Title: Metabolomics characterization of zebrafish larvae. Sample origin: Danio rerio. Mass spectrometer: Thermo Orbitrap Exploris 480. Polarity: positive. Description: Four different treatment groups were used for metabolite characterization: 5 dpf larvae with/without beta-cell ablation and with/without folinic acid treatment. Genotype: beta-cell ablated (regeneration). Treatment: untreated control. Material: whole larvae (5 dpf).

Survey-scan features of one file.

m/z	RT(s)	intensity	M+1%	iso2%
81.045	400	1.1e6	-	-
138.055	401	9.6e6	8	1
159.092	401	4.2e6	10	-
196.108	401	1.1e6	11	-
442.183	401	9.2e5	23	-
238.093	401	2.4e7	9	1
260.075	401	7.8e6	-	-
120.081	402	4.1e6	9	-
232.154	403	5.0e6	12	1
166.086	403	7.2e7	10	-
276.049	403	1.9e6	-	-
303.112	404	5.1e6	11	4
182.067	404	1.9e6	7	-
132.102	406	7.0e7	-	-
86.096	406	1.3e7	4	-
244.093	406	1.7e6	11	-
256.114	406	9.7e5	-	-
319.107	407	9.4e5	13	-
297.102	408	9.1e5	12	-
132.102	408	9.4e7	0	-
86.096	408	1.4e7	5	-
133.105	408	6.0e6	2	-
229.155	408	1.5e6	14	-
81.045	409	1.1e6	-	-
87.044	411	9.5e5	8	-
383.139	412	2.2e6	18	-
146.118	412	2.3e7	8	-
202.180	413	5.0e6	10	-
258.108	413	1.8e6	12	-
284.099	414	3.4e6	13	3
152.057	414	3.0e6	6	-
289.116	414	2.5e6	6	-
212.103	415	4.1e6	11	-
285.145	415	2.0e6	14	-
188.054	416	8.2e5	5	-
166.072	416	7.9e6	7	-
100.112	416	2.4e6	7	-
335.132	416	1.0e6	-	-
431.250	416	9.7e5	19	-
177.078	416	8.4e5	-	-
218.139	417	1.0e7	12	-
198.087	418	3.1e8	9	1
156.077	418	4.1e6	8	-
220.069	418	4.0e6	8	-
180.077	418	1.5e6	9	-
152.082	418	1.3e6	9	-
160.097	418	9.8e5	-	-
236.043	418	8.5e5	11	-
199.085	418	3.1e6	-	-
110.071	418	1.3e6	8	-
165.051	419	1.2e6	11	-
240.109	420	2.0e7	10	1
315.167	420	4.8e6	13	-
254.089	420	4.4e6	11	-
262.091	420	2.5e6	10	-
238.094	420	2.4e6	7	-
236.078	420	2.0e6	8	-
150.058	420	2.1e7	6	5
133.032	420	1.9e6	5	6
81.045	420	1.3e6	-	-
104.053	420	1.1e6	-	-
118.086	422	1.5e8	5	-
235.165	422	7.5e7	11	1
352.244	422	1.5e6	17	-
257.147	423	2.4e6	12	-
195.065	423	1.3e6	12	-
212.092	424	9.8e6	11	1
140.068	424	1.2e6	-	-
156.042	424	9.8e5	9	9
176.139	424	2.7e6	8	-
144.102	424	1.1e6	7	-
182.081	427	2.0e8	10	-
165.055	427	2.7e7	10	-
136.076	427	3.4e6	8	-
147.044	427	3.1e6	7	-
261.145	427	2.8e6	12	-
119.090	427	2.5e6	-	-
123.044	427	1.2e6	9	-
840.189	427	8.5e5	-	-
179.005	428	7.1e6	5	-
150.077	428	9.8e5	-	-
262.165	428	9.4e5	16	-
148.097	428	8.5e5	-	-
307.096	429	3.3e6	14	5
77.091	429	1.5e6	-	-
182.073	429	1.1e6	-	-
557.125	429	9.7e5	20	12
126.022	430	2.7e7	2	4
251.037	430	2.5e6	-	-
160.097	430	1.4e6	8	-
143.048	430	1.1e6	-	-
796.172	430	9.7e5	-	-
204.123	431	6.1e7	10	1
243.101	431	1.1e6	7	7
118.086	432	4.3e7	-	-
124.100	432	1.9e7	-	-
72.081	432	5.8e6	5	-
77.091	432	3.2e6	-	-
123.097	432	1.5e6	-	-
160.133	433	4.3e6	8	-
